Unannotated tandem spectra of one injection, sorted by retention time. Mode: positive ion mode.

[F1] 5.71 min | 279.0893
[
103.0547[27]
108.0407[23]
115.0528[98]
117.0678[316]
118.0701[44]
124.0853[53]
129.0667[37]
137.0586[216]
143.0504[37]
145.0620[999]
146.0662[111]
161.0587[38]
162.0667[332]
163.0710[44]
171.0744[23]
175.0728[81]
177.0885[680]
178.0939[109]
179.0704[29]
]

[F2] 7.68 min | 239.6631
[
123.0561[60]
129.0573[88]
135.0559[134]
137.0710[109]
140.0936[67]
143.0709[235]
151.0868[205]
156.0795[62]
157.0854[127]
165.1017[156]
167.0707[195]
168.0793[109]
173.0710[92]
174.0801[171]
175.0838[96]
181.0879[272]
182.0881[135]
189.0964[133]
190.1028[130]
195.1008[65]
196.1035[340]
198.0886[56]
203.1120[263]
204.1178[959]
218.1329[999]
230.0939[117]
]

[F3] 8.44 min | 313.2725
[
95.0834[247]
313.2692[999]
]

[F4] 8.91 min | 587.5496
[
584.3817[54]
584.8860[75]
585.3763[29]
587.5492[999]
]

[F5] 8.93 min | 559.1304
[
223.0580[96]
225.0456[51]
225.0619[80]
226.0432[42]
227.0354[58]
285.0098[40]
287.0013[47]
299.0658[40]
301.0578[90]
355.0630[52]
356.0663[40]
357.0699[117]
358.0644[53]
559.1318[999]
]

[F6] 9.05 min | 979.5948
[
306.2779[16]
575.5021[20]
699.3676[24]
823.2424[16]
979.6002[999]
]

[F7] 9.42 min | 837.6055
[
184.0700[56]
265.1377[30]
299.2201[41]
321.2007[28]
327.2511[54]
349.2351[33]
423.3068[308]
424.3120[64]
437.2862[999]
438.2902[316]
439.2895[58]
]

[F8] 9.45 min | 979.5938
[
306.2759[25]
338.2745[16]
353.2696[15]
683.3517[16]
699.3572[33]
700.3528[20]
979.5972[999]
]

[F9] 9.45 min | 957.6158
[
147.1151[28]
163.1459[30]
184.0702[46]
233.2249[28]
243.2103[30]
261.2193[80]
262.2259[45]
263.2335[47]
264.2348[25]
279.2286[238]
280.2332[66]
297.2444[27]
335.2576[86]
337.2725[999]
338.2769[216]
353.2665[508]
354.2712[85]
371.2727[30]
423.2706[34]
615.4965[416]
616.5060[142]
617.5084[50]
633.5112[53]
634.5201[30]
659.3627[25]
687.5329[31]
741.5206[32]
742.5363[25]
759.5435[53]
760.5504[26]
777.5529[55]
778.5494[45]
953.5856[224]
954.5862[362]
955.5942[221]
957.6165[46]
]

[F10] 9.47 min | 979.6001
[
282.2735[19]
306.2762[35]
307.2896[15]
337.2758[15]
353.2653[14]
683.3624[34]
817.5577[14]
979.5980[999]
]

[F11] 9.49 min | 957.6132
[
135.1186[30]
153.1258[33]
163.1462[34]
173.1166[38]
184.0700[48]
229.1445[54]
243.2074[32]
261.2200[83]
263.2357[44]
279.2295[180]
280.2321[30]
335.2569[95]
336.2629[31]
337.2736[999]
338.2748[272]
339.2893[37]
353.2662[587]
354.2717[131]
355.2777[32]
371.2769[47]
423.2816[30]
437.2856[41]
479.2944[58]
491.3754[68]
559.5152[70]
615.5022[416]
616.5029[190]
617.5142[45]
633.5116[86]
634.5130[31]
741.5311[36]
777.5522[92]
953.5779[82]
954.5833[43]
955.5880[55]
]

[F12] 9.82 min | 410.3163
[
95.0845[37]
105.0691[22]
107.0876[48]
109.0989[67]
119.0832[21]
121.1027[32]
123.0789[60]
123.1126[24]
124.0863[23]
133.0987[44]
135.1157[39]
137.1307[21]
147.1146[22]
149.1327[23]
150.0649[176]
151.0731[999]
152.0773[160]
159.1156[25]
161.1313[24]
163.0714[32]
163.1465[42]
165.0904[43]
177.0899[36]
189.0904[98]
190.0942[37]
191.1048[290]
192.1090[96]
203.1053[84]
203.1763[57]
205.1236[35]
206.1269[41]
217.1159[29]
218.1269[27]
273.1830[22]
408.3011[21]
410.3129[50]
]

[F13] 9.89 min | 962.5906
[
681.3472[64]
682.3489[22]
683.3607[52]
684.3669[17]
799.5298[14]
962.5917[999]
]

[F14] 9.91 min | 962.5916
[
537.3765[11]
681.3454[84]
682.3510[30]
683.3619[60]
684.3643[16]
799.5300[13]
962.5914[999]
]

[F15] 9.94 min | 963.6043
[
491.3336[38]
537.3771[72]
538.3736[21]
681.3402[35]
683.3598[49]
736.5309[34]
799.6741[29]
961.5870[999]
963.5999[609]
]

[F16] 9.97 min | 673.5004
[
184.0710[91]
185.0712[8]
335.2138[6]
337.2347[109]
338.2362[26]
393.2603[46]
394.2674[14]
671.4852[31]
673.5020[999]
]

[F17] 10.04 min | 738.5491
[
304.2638[5]
738.5496[999]
]

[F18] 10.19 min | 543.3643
[
121.0962[55]
184.0703[68]
243.1541[161]
405.3058[116]
427.2839[54]
433.3304[87]
434.3331[66]
456.3102[84]
541.4028[57]
543.3647[999]
]

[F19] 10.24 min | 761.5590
[
117.0695[27]
121.1004[22]
123.1134[39]
124.9978[21]
139.1103[22]
147.1153[28]
149.1289[33]
163.1467[21]
184.0708[999]
185.0748[67]
186.0832[23]
245.2272[30]
263.2334[63]
291.2267[25]
305.2450[26]
317.2437[21]
337.2750[104]
338.2726[36]
371.2540[35]
389.2698[24]
481.3151[38]
599.5023[32]
621.4891[221]
622.4916[138]
743.5408[22]
761.5613[120]
]

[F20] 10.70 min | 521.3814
[
71.0856[11]
81.0693[13]
95.0850[13]
109.1017[21]
127.1103[109]
137.1313[15]
155.1402[106]
156.1437[25]
298.3445[21]
299.2266[19]
327.2526[207]
328.2543[52]
349.2333[81]
350.2374[17]
355.2820[352]
356.2848[82]
357.2896[15]
377.2615[90]
378.2689[52]
381.3342[17]
383.3145[61]
384.3205[13]
405.2927[25]
521.3818[999]
]

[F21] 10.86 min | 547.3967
[
71.0476[13]
95.0839[16]
97.0982[13]
99.0789[50]
100.0836[8]
109.0979[11]
121.0980[17]
135.1169[24]
136.1157[12]
153.1244[9]
243.1570[178]
244.1620[39]
265.1422[60]
265.2480[19]
266.1432[19]
266.2553[14]
271.1880[17]
293.1701[10]
297.2042[53]
298.2105[11]
298.3448[12]
299.2194[14]
299.3531[8]
305.2454[12]
319.1921[11]
355.2846[25]
409.3313[121]
410.3338[30]
431.3149[30]
432.3186[14]
437.3608[171]
438.3615[47]
459.3452[87]
460.3485[18]
494.0024[13]
547.3979[999]
]

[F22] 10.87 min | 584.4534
[
71.0492[43]
71.0847[39]
99.0798[117]
109.0991[82]
135.1150[84]
243.1576[999]
244.1611[115]
265.2509[96]
271.1859[37]
285.2422[81]
297.2079[396]
298.2102[74]
311.2605[44]
313.2726[45]
355.2839[176]
356.2900[72]
381.3033[45]
409.3300[605]
410.3326[134]
411.3374[85]
437.3636[698]
438.3638[231]
439.3724[123]
558.0130[66]
]

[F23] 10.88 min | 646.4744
[
124.0843[282]
126.0650[126]
247.1703[172]
293.2097[135]
319.2226[619]
320.2271[160]
327.2502[323]
419.2755[119]
445.2904[302]
557.4170[167]
559.4126[120]
646.4769[999]
]

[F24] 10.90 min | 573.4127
[
109.0987[28]
127.1081[42]
271.1863[181]
272.1944[34]
293.1729[99]
407.3170[73]
408.3196[43]
429.3084[39]
435.3427[54]
463.3755[104]
464.3813[43]
485.3660[54]
507.4053[49]
573.4133[999]
]

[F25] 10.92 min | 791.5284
[
184.0713[31]
217.0300[10]
337.2692[17]
483.2964[12]
509.3044[8]
511.2856[62]
512.2879[18]
535.2867[94]
536.2916[30]
615.4916[29]
616.5013[20]
789.5488[58]
791.5290[999]
]

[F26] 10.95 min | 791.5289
[
184.0707[38]
313.2767[13]
337.2720[13]
339.2924[10]
483.2927[11]
507.2886[14]
511.2897[46]
512.2914[26]
535.2867[116]
536.2919[23]
615.4971[30]
616.5043[18]
789.5471[73]
791.5291[999]
]

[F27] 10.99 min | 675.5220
[
71.0872[27]
155.1482[31]
161.1287[29]
175.1465[39]
179.1405[84]
183.1720[64]
184.0724[139]
205.1575[64]
261.2190[30]
273.1822[56]
275.2307[35]
303.2302[333]
303.2640[70]
304.2310[76]
318.2106[29]
319.2212[75]
320.2277[27]
327.2547[133]
328.2535[37]
331.2626[856]
332.2663[201]
355.2838[118]
359.2511[35]
369.2773[28]
383.3098[69]
387.2920[34]
445.2918[47]
475.3337[58]
493.3530[50]
557.4145[34]
585.4503[55]
586.4598[30]
587.4565[35]
672.4899[248]
673.5008[999]
675.5166[640]
]

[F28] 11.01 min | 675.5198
[
71.0828[53]
85.0999[47]
93.0679[44]
95.0815[50]
99.0791[55]
133.1019[40]
147.1155[42]
159.1175[44]
173.1147[52]
177.1259[64]
179.1436[78]
184.0707[143]
205.1599[50]
261.2200[55]
273.1870[98]
275.1970[114]
303.2281[339]
303.2671[177]
304.2343[98]
317.2117[53]
319.2237[52]
327.2535[154]
328.2581[69]
331.2614[999]
332.2647[155]
355.2830[155]
383.3145[82]
387.2872[99]
444.2767[46]
475.3434[71]
493.3482[43]
584.4337[70]
585.4545[44]
672.4860[401]
673.5031[792]
675.5147[723]
]

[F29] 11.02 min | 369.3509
[
81.0697[186]
91.0528[63]
93.0685[126]
95.0848[298]
97.0990[68]
105.0683[224]
107.0836[193]
109.0994[446]
119.0832[318]
121.0990[263]
123.1151[178]
131.0853[63]
133.0993[323]
135.1148[386]
145.0987[108]
147.1156[999]
148.1176[122]
149.1305[215]
150.1349[66]
159.1152[110]
161.1301[828]
162.1333[90]
163.1452[95]
173.1316[80]
175.1474[306]
187.1466[72]
189.1612[145]
201.1615[191]
203.1780[105]
215.1774[365]
217.1927[64]
243.2102[98]
247.2411[65]
257.2244[95]
259.2400[118]
369.3515[538]
]

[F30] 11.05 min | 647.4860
[
99.0812[18]
132.1003[18]
155.1412[33]
183.1725[18]
263.1598[28]
291.1978[17]
293.2082[72]
294.2090[22]
295.2213[31]
321.2370[135]
327.2536[57]
355.2817[84]
356.2842[19]
383.3169[24]
389.2315[18]
409.3309[17]
437.3635[17]
447.3027[25]
449.3245[33]
465.3963[18]
475.3378[99]
476.3453[30]
477.3511[16]
493.4199[16]
494.4260[17]
503.3667[47]
509.4169[17]
510.4256[17]
531.4048[102]
532.4036[23]
533.4171[32]
534.4160[21]
557.4184[20]
561.4496[18]
645.4719[304]
647.4864[999]
]

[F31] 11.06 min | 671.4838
[
109.0995[42]
132.0986[43]
179.1408[37]
184.0720[90]
273.1899[37]
289.1711[37]
303.2313[144]
317.2057[116]
355.2809[69]
443.2768[53]
444.2792[41]
583.4383[48]
585.4514[39]
629.3708[63]
671.4871[999]
]

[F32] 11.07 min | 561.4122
[
257.1757[94]
271.1890[48]
279.1535[57]
282.2794[49]
293.1674[47]
310.3105[115]
395.3176[60]
409.3282[50]
437.3647[44]
451.3793[117]
473.3624[60]
559.4307[61]
559.5159[153]
561.4108[999]
]

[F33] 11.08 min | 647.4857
[
95.0821[12]
99.0770[13]
183.1707[12]
263.1600[50]
264.1656[12]
265.1720[11]
293.2077[113]
294.2154[13]
295.2236[16]
321.2383[82]
322.2450[29]
323.2486[19]
327.2510[47]
328.2556[18]
349.2326[13]
355.2830[73]
377.2643[13]
383.3120[27]
389.2245[18]
421.2893[11]
447.3076[49]
448.3120[15]
449.3199[13]
475.3375[38]
477.3573[15]
503.3656[18]
509.4240[11]
531.4044[58]
532.4020[21]
533.4152[21]
557.4105[18]
559.4337[50]
560.4355[18]
561.4534[14]
645.4709[272]
647.4871[999]
]

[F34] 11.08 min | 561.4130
[
135.1200[47]
257.1732[78]
271.1923[53]
279.1568[84]
281.2960[38]
282.2756[85]
310.3089[143]
451.3796[91]
473.3579[64]
559.4729[42]
559.5145[68]
561.4121[999]
]

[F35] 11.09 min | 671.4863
[
132.1021[22]
184.0720[35]
245.1564[26]
263.1582[40]
273.1868[62]
275.1966[36]
289.1737[154]
291.1905[33]
303.2337[19]
313.2833[21]
317.2069[69]
319.2206[21]
355.2874[54]
356.2875[22]
377.2719[22]
381.2952[29]
383.3148[44]
393.2608[27]
405.3002[23]
409.3200[24]
415.2431[45]
417.2620[33]
443.2706[19]
445.2923[28]
555.3952[22]
583.4331[78]
585.4384[28]
611.4629[22]
671.4859[999]
]

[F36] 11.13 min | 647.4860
[
95.0839[9]
155.1416[14]
211.2020[17]
265.1754[15]
271.2265[9]
293.2068[159]
294.2106[37]
295.2235[28]
321.2382[48]
322.2475[11]
327.2513[26]
337.2719[11]
355.2835[96]
356.2852[29]
367.3196[10]
377.2663[18]
381.2981[16]
383.3160[11]
391.2414[9]
397.2949[14]
399.3085[10]
419.2755[103]
420.2765[14]
421.2908[23]
447.3064[15]
475.3354[12]
521.4570[13]
531.3992[17]
533.4169[9]
537.4529[26]
539.4682[9]
559.4326[97]
560.4360[40]
561.4456[36]
645.4721[23]
647.4861[999]
]

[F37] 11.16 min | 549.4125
[
81.0689[9]
85.0990[12]
95.0847[27]
99.0791[13]
109.0995[16]
127.1104[97]
128.1159[13]
155.1414[177]
156.1422[9]
183.1724[28]
184.1744[10]
298.3463[30]
299.2174[17]
300.2242[9]
321.2018[8]
327.2514[108]
328.2543[24]
349.2341[33]
350.2408[11]
355.2319[8]
355.2832[316]
356.2845[67]
357.2903[7]
377.2662[133]
378.2709[33]
383.3156[215]
384.3181[78]
385.3178[17]
405.2980[77]
406.3038[13]
411.3448[81]
412.3483[34]
433.3240[19]
434.3291[13]
547.3394[9]
549.4126[999]
]

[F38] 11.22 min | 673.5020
[
184.0726[63]
211.2039[14]
245.1891[16]
265.1772[20]
273.1842[67]
275.2016[15]
293.2061[17]
319.2233[162]
320.2260[25]
321.2359[23]
353.2627[14]
355.2831[51]
356.2841[21]
381.2963[15]
383.3164[21]
384.3111[14]
391.2463[22]
423.3068[17]
445.2949[46]
446.2939[24]
475.3360[14]
529.3864[18]
549.4075[14]
557.4179[23]
563.4635[28]
585.4492[76]
586.4525[25]
671.4844[56]
673.5018[999]
]

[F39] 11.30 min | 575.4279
[
95.0836[13]
99.0790[12]
109.0992[9]
121.0993[11]
127.1099[50]
135.1134[12]
155.1435[7]
163.1453[8]
247.2388[8]
265.2531[16]
271.1890[107]
272.1928[22]
273.1925[7]
293.1707[62]
294.1775[8]
299.2205[21]
321.2029[19]
327.2495[11]
353.2686[10]
375.2529[8]
381.2990[16]
403.2836[8]
409.3313[65]
410.3283[16]
431.3133[43]
432.3149[11]
437.3601[24]
438.3685[13]
459.3372[19]
460.3474[8]
465.3940[127]
466.3986[39]
467.4024[18]
487.3763[61]
488.3757[19]
575.4286[999]
]

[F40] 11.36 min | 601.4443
[
109.1016[10]
155.1431[23]
245.2278[10]
263.2397[16]
297.2070[15]
299.2197[145]
300.2251[36]
303.2315[10]
321.2024[68]
322.2016[9]
327.2496[8]
407.3163[73]
408.3154[27]
409.3199[11]
429.2995[32]
430.3020[27]
435.3430[15]
463.3758[14]
464.3767[14]
485.3598[11]
491.4068[112]
492.4141[41]
493.4116[14]
513.3939[50]
514.3896[22]
535.4327[9]
601.4440[999]
]

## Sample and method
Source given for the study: food metagenome
Instrument: maXis
Method: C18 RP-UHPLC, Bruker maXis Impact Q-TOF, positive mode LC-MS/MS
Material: food and beverage
Extract: ethanol
Data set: Global Foodomics dataset 3500
Tags: food
